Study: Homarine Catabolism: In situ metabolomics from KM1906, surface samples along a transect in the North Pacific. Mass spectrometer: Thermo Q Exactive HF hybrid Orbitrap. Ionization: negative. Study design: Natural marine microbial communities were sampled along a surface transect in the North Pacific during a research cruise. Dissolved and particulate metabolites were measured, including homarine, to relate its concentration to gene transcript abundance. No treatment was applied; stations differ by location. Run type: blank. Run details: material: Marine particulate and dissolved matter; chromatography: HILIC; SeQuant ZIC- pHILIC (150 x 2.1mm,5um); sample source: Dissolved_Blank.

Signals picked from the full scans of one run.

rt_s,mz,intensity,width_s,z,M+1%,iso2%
1276,234.921,6.1e4,22,-,-,-
1277,71.013,9.7e4,37,-,-,-
1277,314.886,6.8e4,15,-,-,-
1277,235.121,6.3e4,7,-,-,-
1277,104.024,6.1e4,7,-,-,-
1277,216.921,5.6e4,9,-,-,-
1277,92.032,4.6e4,8,-,-,-
1278,122.035,3.4e5,8,-,-,-
1278,131.035,3.4e5,4,-,-,-
1278,117.018,6.5e4,13,-,-,-
1278,168.041,4.6e4,12,-,-,-
1279,117.928,7.0e4,9,-,-,-
1279,169.086,6.1e4,14,-,-,-
1279,322.886,5.7e4,10,-,-,-
1280,328.925,7.6e4,33,-,-,-
1280,420.855,7.2e4,9,-,-,-
1280,115.003,5.7e4,12,-,-,-
1280,113.060,5.3e4,7,-,-,-
1281,122.967,3.3e5,209,-,-,-
1281,128.034,5.1e4,18,-,-,-
1282,165.041,8.9e4,11,-,-,-
1282,215.083,5.3e4,7,-,-,-
1282,230.105,4.8e4,6,-,-,-
1283,200.094,8.8e4,12,-,-,-
1283,150.937,7.0e4,12,-,-,-
1283,117.091,5.9e4,8,-,-,-
1284,151.050,7.4e4,13,-,-,-
1284,398.873,7.4e4,37,-,-,-
1285,157.086,6.0e4,15,-,-,-
1285,107.037,5.6e4,18,-,-,-
1286,143.070,7.2e4,27,-,-,-
1287,135.030,1.0e5,43,-,-,-
1287,76.987,8.6e4,16,-,-,-
1287,104.024,8.0e4,9,-,-,-
1287,84.027,7.0e4,12,-,-,-
1287,76.003,7.0e4,11,-,-,-
1287,204.089,6.4e4,21,-,-,-
1287,155.045,5.0e4,11,-,-,-
1287,176.046,4.3e4,7,-,-,-
1287,165.018,4.0e4,7,-,-,-
1289,78.966,7.3e4,57,-,-,-
1289,100.003,6.6e4,15,-,-,-
1290,237.124,5.8e4,13,-,-,-
1291,212.241,1.8e5,12,-,-,-
1291,61.970,7.2e4,5,-,-,-
1291,117.091,6.5e4,6,-,-,-
1291,200.057,6.2e4,9,-,-,-
1291,224.915,6.1e4,16,-,-,-
1292,149.054,5.6e4,12,-,-,-
1292,183.067,5.5e4,7,-,-,-
1293,107.049,6.7e4,6,-,-,-
1293,314.887,6.5e4,16,-,-,-
1293,220.936,5.4e4,10,-,-,-
1293,156.056,4.9e4,4,-,-,-
1293,142.040,4.5e4,7,-,-,-
1294,179.057,8.8e4,14,-,-,-
1294,146.054,7.1e4,12,-,-,-
1294,203.057,6.7e4,13,-,-,-
1294,205.073,6.7e4,5,-,-,-
1294,137.046,6.3e4,7,-,-,-
1294,322.886,5.4e4,7,-,-,-
1294,135.019,5.1e4,13,-,-,-
1295,129.030,9.2e4,46,-,-,-
1295,184.062,8.2e4,13,-,-,-
1295,276.932,7.2e4,42,-,-,-
1296,141.030,7.3e4,33,-,-,-
1297,99.044,8.2e4,10,-,-,-
1297,313.931,6.3e4,13,-,-,-
1297,140.965,5.8e4,19,-,-,-
1298,117.018,9.0e4,7,-,-,-
1299,61.970,6.1e4,6,-,-,-
1300,61.027,6.0e4,7,-,-,-
1301,61.001,3.1e5,7,-,-,-
1301,117.928,7.6e4,21,-,-,-
1302,75.008,3.4e5,102,-,-,-
1303,115.003,6.2e4,19,-,-,-
1304,227.030,1.0e5,18,-,-,-
1304,158.943,8.2e4,7,-,-,-
1305,195.906,6.0e4,13,-,-,-
1306,168.041,6.3e4,11,-,-,-
1307,256.915,5.5e4,9,-,-,-
1307,61.009,5.3e4,11,-,-,-
1308,66.009,2.5e5,7,-,-,-
1308,113.035,1.5e5,14,-,-,-
1308,212.132,1.4e5,92,-,-,-
1308,94.004,9.8e4,4,-,-,-
1308,93.018,8.3e4,9,-,-,-
1308,100.003,6.9e4,13,-,-,-
1309,212.235,2.6e5,8,-,-,-
1309,82.040,2.5e5,21,-,-,-
1309,138.066,2.4e5,7,-,-,-
1309,98.024,2.3e5,13,-,-,-
1309,96.008,1.2e5,36,-,-,-
1309,184.062,1.1e5,13,-,-,-
1309,112.998,9.8e4,12,-,-,-
1309,216.089,8.4e4,27,-,-,-
1309,102.055,8.1e4,44,-,-,-
1309,191.093,7.1e4,6,-,-,-
1309,203.093,5.0e4,8,-,-,-
1310,72.992,9.4e4,15,-,-,-
